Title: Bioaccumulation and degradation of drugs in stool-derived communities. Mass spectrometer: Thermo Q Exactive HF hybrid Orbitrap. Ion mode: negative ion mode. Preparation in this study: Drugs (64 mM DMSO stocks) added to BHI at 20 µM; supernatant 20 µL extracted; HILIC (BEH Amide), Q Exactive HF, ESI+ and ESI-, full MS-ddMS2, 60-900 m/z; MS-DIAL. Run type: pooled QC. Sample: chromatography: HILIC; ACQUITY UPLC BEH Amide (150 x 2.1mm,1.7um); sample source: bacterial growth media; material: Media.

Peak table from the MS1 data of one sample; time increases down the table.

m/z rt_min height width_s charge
244.141 2.98 1.3e6 2 1
337.125 2.98 6.7e5 3 -
497.102 2.98 5.0e5 2 -
365.120 2.98 4.7e5 2 -
460.224 2.98 3.8e5 2 -
395.131 2.98 2.8e5 3 -
318.094 2.98 2.6e5 2 -
317.183 2.98 2.3e5 3 -
390.116 2.98 2.1e5 2 -
444.174 2.98 2.0e5 2 -
314.055 2.98 1.9e5 2 -
174.077 2.98 1.5e5 14 -
419.142 2.98 1.4e5 2 -
418.158 2.98 1.3e5 3 -
377.132 2.98 1.3e5 3 -
282.121 2.99 1.2e6 2 1
491.164 2.99 1.1e6 3 1
348.105 2.99 8.6e5 3 1
519.158 2.99 3.4e5 2 -
462.185 2.99 3.4e5 3 -
317.110 2.99 3.2e5 4 -
660.809 2.99 2.9e5 3 1
417.103 2.99 2.9e5 2 -
314.112 2.99 2.6e5 2 -
306.094 2.99 2.3e5 2 -
520.750 2.99 1.9e5 2 -
403.148 2.99 1.6e5 3 -
312.131 2.99 1.6e5 3 -
479.200 2.99 1.6e5 2 -
358.066 2.99 1.5e5 2 -
245.126 3.00 6.8e5 2 -
229.046 3.00 4.7e5 2 -
532.238 3.00 3.1e5 3 1
242.078 3.00 2.6e5 3 -
217.119 3.00 2.3e5 5 -
490.180 3.00 2.1e5 3 -
487.109 3.00 1.5e5 2 -
274.152 3.00 5.6e5 3 1
201.051 3.00 5.1e5 3 -
345.178 3.00 3.7e5 3 -
336.042 3.00 1.3e5 2 -
317.147 3.01 4.1e5 3 -
374.132 3.01 2.9e5 4 -
404.143 3.01 2.8e5 3 -
344.123 3.01 1.9e5 2 -
704.239 3.01 1.5e5 2 -
661.310 3.01 1.5e5 3 2
302.147 3.02 6.5e5 2 -
230.126 3.02 5.5e5 3 1
361.045 3.02 3.9e5 2 -
268.105 3.02 3.4e5 3 -
161.093 3.02 2.3e5 3 -
304.526 3.02 2.2e5 2 -
386.278 3.02 1.5e5 3 -
414.284 3.02 1.3e5 3 -
202.119 3.02 1.4e6 3 1
335.157 3.02 5.8e5 3 1
324.529 3.02 4.4e5 3 2
188.092 3.02 3.8e5 13 -
521.739 3.02 2.3e5 3 2
373.102 3.02 2.2e5 2 -
303.167 3.02 2.1e5 3 -
473.093 3.02 2.0e5 2 -
652.344 3.02 1.9e5 2 1
228.063 3.02 1.5e5 2 -
359.169 3.02 1.5e5 3 -
269.089 3.03 6.5e5 3 1
301.163 3.03 6.3e5 2 1
260.137 3.03 5.5e5 2 -
273.157 3.03 4.2e5 3 1
203.103 3.03 2.5e5 2 -
477.148 3.03 1.4e5 3 -
616.296 3.03 1.4e5 2 -
260.125 3.04 1.3e6 2 1
333.060 3.04 8.0e5 2 1
288.132 3.04 3.7e5 3 -
395.241 3.04 3.6e5 3 1
405.128 3.04 2.5e5 4 1
589.280 3.04 1.9e5 3 2
287.148 3.04 1.9e5 3 -
333.178 3.04 1.6e5 2 -
259.141 3.05 6.7e5 3 1
402.200 3.05 6.3e5 3 1
294.083 3.05 5.4e5 4 1
319.037 3.05 2.6e5 2 -
307.151 3.05 1.2e6 4 1
621.201 3.05 5.3e5 2 1
361.173 3.05 3.0e5 3 1
360.189 3.05 1.8e5 2 -
606.075 3.05 1.7e5 2 1
549.181 3.06 4.3e5 2 1
515.320 3.06 2.8e5 3 1
324.037 3.06 2.7e5 3 -
388.184 3.06 2.1e5 2 -
389.168 3.06 1.7e5 2 -
492.159 3.06 1.5e5 2 -
338.067 3.06 1.5e5 2 -
564.180 3.06 1.5e5 2 -
347.157 3.07 4.4e5 2 1
344.040 3.07 3.4e5 2 2
